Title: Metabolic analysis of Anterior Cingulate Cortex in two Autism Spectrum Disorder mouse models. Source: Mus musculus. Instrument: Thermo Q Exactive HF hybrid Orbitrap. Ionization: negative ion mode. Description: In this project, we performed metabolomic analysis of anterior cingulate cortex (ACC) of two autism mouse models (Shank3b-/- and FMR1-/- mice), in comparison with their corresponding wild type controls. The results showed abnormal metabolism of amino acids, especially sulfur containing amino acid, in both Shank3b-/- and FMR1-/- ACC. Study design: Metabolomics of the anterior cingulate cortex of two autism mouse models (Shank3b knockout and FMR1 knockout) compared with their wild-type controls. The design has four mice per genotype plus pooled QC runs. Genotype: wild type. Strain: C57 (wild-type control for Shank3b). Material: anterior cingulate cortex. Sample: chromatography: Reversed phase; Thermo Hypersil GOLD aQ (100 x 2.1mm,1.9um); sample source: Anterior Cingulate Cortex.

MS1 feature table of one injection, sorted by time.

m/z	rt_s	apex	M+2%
116.9289	11	6.5e5	-
162.8939	11	5.9e5	-
160.8931	11	4.0e5	-
159.8944	11	3.9e5	-
156.8953	11	3.6e5	-
141.0175	11	2.7e5	-
115.9211	11	1.5e5	-
116.9289	13	6.0e5	-
162.8939	13	4.4e5	-
141.0175	13	3.1e5	-
160.8931	13	2.8e5	-
156.8952	13	2.5e5	-
115.9211	13	1.5e5	-
127.0019	15	7.5e5	-
132.9241	15	4.0e5	-
114.9346	15	3.4e5	-
100.9264	15	3.1e5	-
101.0611	16	4.2e5	-
160.8933	19	1.1e6	-
159.8945	19	1.1e6	-
156.8954	19	9.7e5	-
115.9212	19	6.3e5	-
164.8960	19	6.3e5	-
161.8946	19	6.1e5	-
117.9292	19	1.9e5	-
100.9263	19	1.2e5	-
141.0175	20	3.2e5	-
160.8933	24	9.4e5	-
159.8945	24	9.2e5	-
156.8954	24	8.2e5	-
115.9212	24	5.7e5	-
164.8960	24	5.3e5	-
161.8946	24	5.2e5	-
117.9292	24	1.8e5	-
100.9263	24	1.0e5	-
202.9041	31	1.0e6	-
201.9052	31	9.9e5	-
198.9061	31	9.2e5	-
206.9068	31	6.2e5	-
203.9055	31	5.7e5	-
218.0317	31	1.0e6	-
118.9247	31	8.8e5	-
219.0281	31	8.6e5	-
204.9428	31	8.5e5	-
221.0243	31	5.4e5	-
161.9360	31	4.9e5	-
200.8595	31	4.4e5	-
203.9465	31	4.2e5	-
131.0141	31	4.1e5	-
114.9345	31	4.1e5	-
141.9291	31	3.9e5	-
174.9346	31	3.1e5	-
174.9516	31	3.0e5	-
176.9097	31	1.9e5	-
837.7926	31	8.5e5	-
259.9997	31	4.4e5	-
346.8786	32	1.2e6	-
113.9267	32	9.0e5	-
381.9051	32	8.2e5	-
218.9589	32	7.3e5	-
100.9263	32	7.2e5	-
117.9196	32	6.6e5	-
382.9042	32	6.1e5	-
106.9189	32	5.3e5	-
222.9555	32	5.3e5	-
348.8760	32	5.2e5	-
213.9268	32	3.9e5	-
115.0769	32	3.7e5	-
431.8891	32	3.2e5	-
131.9448	32	2.7e5	-
217.9611	32	2.5e5	-
133.9241	32	1.4e5	-
114.9497	32	1.4e5	-
207.9529	32	5.3e5	-
209.9483	32	2.2e5	-
101.9341	32	2.2e5	-
393.9637	32	1.4e5	-
211.9198	33	1.2e6	-
233.8677	33	9.4e5	-
232.8700	33	4.0e5	-
217.0036	33	3.6e5	-
433.8866	33	2.5e5	-
270.9428	33	2.5e5	-
167.9300	33	2.4e5	-
118.9273	33	2.3e5	-
169.9092	33	2.2e5	-
470.8834	33	2.2e5	-
353.9445	33	2.1e5	-
434.8856	33	1.8e5	-
184.8962	33	1.8e5	-
272.9393	33	1.4e5	-
151.8987	33	1.2e5	-
469.8851	33	1.2e5	-
101.9246	33	1.2e5	-
166.8858	33	1.1e5	-
435.8834	34	1.2e5	-
407.8887	34	1.0e5	-
162.9315	35	2.0e5	-
279.8324	35	1.2e5	-
276.8338	35	1.2e5	-
